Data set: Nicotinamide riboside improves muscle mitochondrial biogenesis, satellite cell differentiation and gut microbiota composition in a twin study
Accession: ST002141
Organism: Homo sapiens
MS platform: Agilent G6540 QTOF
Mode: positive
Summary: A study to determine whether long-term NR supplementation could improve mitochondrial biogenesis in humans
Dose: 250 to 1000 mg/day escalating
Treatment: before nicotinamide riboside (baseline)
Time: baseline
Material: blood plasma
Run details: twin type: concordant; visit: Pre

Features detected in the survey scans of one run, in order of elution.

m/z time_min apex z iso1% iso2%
676.678 11.05 4.9e2 - - -
605.387 11.06 1.6e3 - - -
381.340 11.06 8.0e2 - - -
234.099 11.06 5.5e2 - - -
114.056 11.06 5.4e2 - - -
237.230 11.06 5.1e2 - - -
508.544 11.06 4.0e2 - - -
124.039 11.07 5.4e2 - - -
354.337 11.07 4.9e2 - - -
528.425 11.07 4.6e2 - - -
410.347 11.07 4.1e2 - - -
601.469 11.07 4.0e2 - - -
429.341 11.09 5.4e2 - - -
262.254 11.09 5.2e2 - - -
152.100 11.09 4.0e2 - - -
351.330 11.10 7.2e2 - - -
133.084 11.10 4.8e2 - - -
606.390 11.11 6.0e2 - - -
347.316 11.11 5.6e2 - - -
134.097 11.11 4.0e2 - - -
344.226 11.12 5.4e2 - - -
256.225 11.12 4.9e2 - - -
228.230 11.12 4.1e2 - - -
440.381 11.13 6.4e2 - - -
211.087 11.13 4.0e2 - - -
256.175 11.14 9.0e2 - - -
325.203 11.14 5.3e2 - - -
462.322 11.14 5.3e2 - - -
298.048 11.14 4.8e2 - - -
498.404 11.14 4.7e2 - - -
396.330 11.14 4.4e2 - - -
484.407 11.15 5.5e2 - - -
432.284 11.15 5.2e2 - - -
392.343 11.15 4.3e2 - - -
378.325 11.16 1.1e3 - - -
601.467 11.16 5.5e2 - - -
137.073 11.16 5.0e2 - - -
645.498 11.16 4.8e2 - - -
396.359 11.16 4.7e2 - - -
125.071 11.16 4.0e2 - - -
347.315 11.17 6.9e2 - - -
226.123 11.17 4.8e2 - - -
318.314 11.17 4.2e2 - - -
125.089 11.18 8.4e2 - - -
372.347 11.18 6.9e2 - - -
209.164 11.18 6.0e2 - - -
199.129 11.19 5.9e2 - - -
172.133 11.19 5.5e2 - - -
708.508 11.19 4.1e2 - - -
255.207 11.19 4.1e2 - - -
123.095 11.20 1.2e3 - - -
131.162 11.20 6.6e2 - - -
319.284 11.20 6.4e2 - - -
337.328 11.21 8.6e2 - - -
136.051 11.22 7.8e2 - - -
164.144 11.22 5.6e2 - - -
272.259 11.22 4.8e2 - - -
924.014 11.22 4.4e2 - - -
305.271 11.22 4.3e2 - - -
103.049 11.22 4.3e2 - - -
381.343 11.23 6.6e2 - - -
123.055 11.23 5.1e2 - - -
349.294 11.23 4.3e2 - - -
256.225 11.24 5.0e2 - - -
782.569 11.24 4.2e2 - - -
422.342 11.25 6.1e2 - - -
242.149 11.25 5.0e2 - - -
297.240 11.25 4.8e2 - - -
283.281 11.26 4.0e2 - - -
125.071 11.26 4.0e2 - - -
256.264 11.27 6.6e2 - - -
62.929 11.27 5.4e2 - - -
542.424 11.27 4.8e2 - - -
758.569 11.28 7.2e2 1 55 -
760.580 11.28 7.0e2 - - -
252.122 11.28 6.9e2 - - -
200.165 11.28 5.3e2 - - -
266.221 11.28 5.2e2 - - -
228.135 11.28 4.0e2 - - -
703.538 11.28 4.0e2 - - -
383.399 11.28 4.0e2 - - -
381.338 11.29 6.3e2 - - -
131.081 11.29 5.2e2 - - -
333.300 11.30 1.2e3 - - -
408.332 11.30 5.4e2 - - -
251.184 11.30 5.2e2 - - -
498.404 11.30 4.9e2 - - -
470.390 11.30 4.0e2 - - -
227.174 11.31 2.2e3 - - -
256.262 11.31 6.6e2 - - -
206.191 11.31 6.3e2 - - -
746.559 11.31 4.8e2 - - -
227.209 11.31 4.5e2 - - -
223.989 11.31 4.3e2 - - -
294.251 11.31 4.2e2 - - -
213.144 11.32 8.2e2 - - -
89.060 11.32 7.3e2 - - -
279.160 11.32 7.2e2 - - -
133.077 11.32 5.8e2 - - -
484.404 11.33 5.3e2 - - -
328.208 11.33 4.3e2 - - -
72.044 11.34 8.4e2 - - -
110.060 11.34 6.2e2 - - -
300.202 11.34 6.1e2 - - -
392.288 11.34 5.0e2 - - -
732.545 11.34 4.9e2 - - -
295.224 11.34 4.9e2 - - -
147.983 11.35 8.9e2 - - -
245.194 11.35 6.2e2 - - -
352.324 11.35 5.9e2 - - -
272.256 11.35 4.7e2 - - -
143.117 11.36 8.3e2 - - -
365.346 11.36 7.0e2 - - -
440.388 11.36 4.2e2 - - -
325.201 11.37 7.6e2 - - -
178.160 11.37 7.1e2 - - -
251.155 11.37 5.5e2 - - -
528.431 11.37 5.1e2 - - -
318.025 11.37 4.4e2 - - -
125.090 11.38 1.0e3 - - -
213.194 11.38 5.8e2 - - -
235.131 11.38 4.3e2 - - -
289.291 11.39 5.5e2 - - -
195.185 11.39 5.3e2 - - -
251.188 11.39 5.3e2 - - -
566.570 11.39 4.6e2 - - -
234.096 11.40 5.3e2 - - -
396.357 11.40 4.6e2 - - -
351.330 11.41 7.8e2 - - -
209.165 11.41 7.0e2 - - -
196.126 11.41 4.8e2 - - -
410.366 11.41 4.6e2 - - -
344.230 11.41 4.5e2 - - -
167.153 11.41 4.3e2 - - -
294.207 11.41 4.1e2 - - -
277.199 11.42 7.8e2 - - -
114.055 11.42 5.9e2 - - -
363.310 11.43 1.0e3 - - -
257.222 11.43 9.9e2 - - -
309.298 11.43 8.8e2 - - -
372.273 11.43 7.1e2 - - -
262.255 11.43 5.6e2 - - -
255.208 11.43 5.3e2 - - -
228.231 11.43 4.4e2 - - -
251.184 11.44 9.8e2 - - -
230.175 11.44 6.8e2 - - -
242.217 11.44 4.1e2 - - -
224.127 11.45 6.1e2 - - -
89.059 11.45 6.1e2 - - -
181.170 11.45 6.0e2 - - -
366.317 11.45 4.2e2 - - -
615.486 11.46 8.3e2 - - -
213.141 11.46 7.3e2 - - -
334.308 11.46 7.2e2 - - -
243.136 11.46 6.4e2 - - -
169.086 11.46 5.7e2 - - -
200.200 11.46 4.7e2 - - -
193.156 11.46 4.7e2 - - -
182.986 11.47 4.4e2 - - -
185.165 11.48 5.7e2 - - -
216.196 11.48 5.6e2 - - -
166.122 11.48 4.9e2 - - -
171.101 11.48 4.7e2 - - -
422.348 11.49 7.4e2 - - -
354.337 11.49 6.4e2 - - -
408.331 11.49 5.4e2 - - -
121.088 11.49 5.3e2 - - -
211.170 11.49 4.9e2 - - -
239.149 11.50 1.2e3 - - -
117.102 11.50 1.2e3 - - -
251.155 11.50 6.1e2 - - -
440.387 11.50 5.0e2 - - -
421.351 11.50 4.6e2 - - -
156.138 11.51 4.4e2 - - -
369.346 11.51 4.3e2 - - -
198.186 11.51 4.2e2 - - -
277.198 11.52 7.0e2 - - -
171.149 11.52 6.3e2 - - -
107.070 11.52 6.0e2 - - -
228.229 11.52 5.3e2 - - -
297.244 11.52 4.4e2 - - -
227.170 11.53 1.6e3 - - -
159.157 11.53 9.3e2 - - -
528.421 11.53 5.4e2 - - -
110.060 11.53 5.3e2 - - -
234.099 11.53 5.3e2 - - -
305.269 11.53 4.9e2 - - -
665.460 11.54 6.0e2 - - -
149.023 11.54 5.5e2 - - -
382.321 11.54 4.2e2 - - -
288.253 11.55 6.0e2 - - -
510.402 11.55 5.1e2 - - -
178.124 11.55 4.7e2 - - -
572.440 11.55 4.3e2 - - -
409.371 11.56 1.2e3 - - -
116.070 11.56 4.3e2 - - -
268.227 11.56 4.2e2 - - -
111.091 11.56 4.2e2 - - -
325.202 11.57 7.4e2 - - -
392.285 11.57 5.7e2 - - -
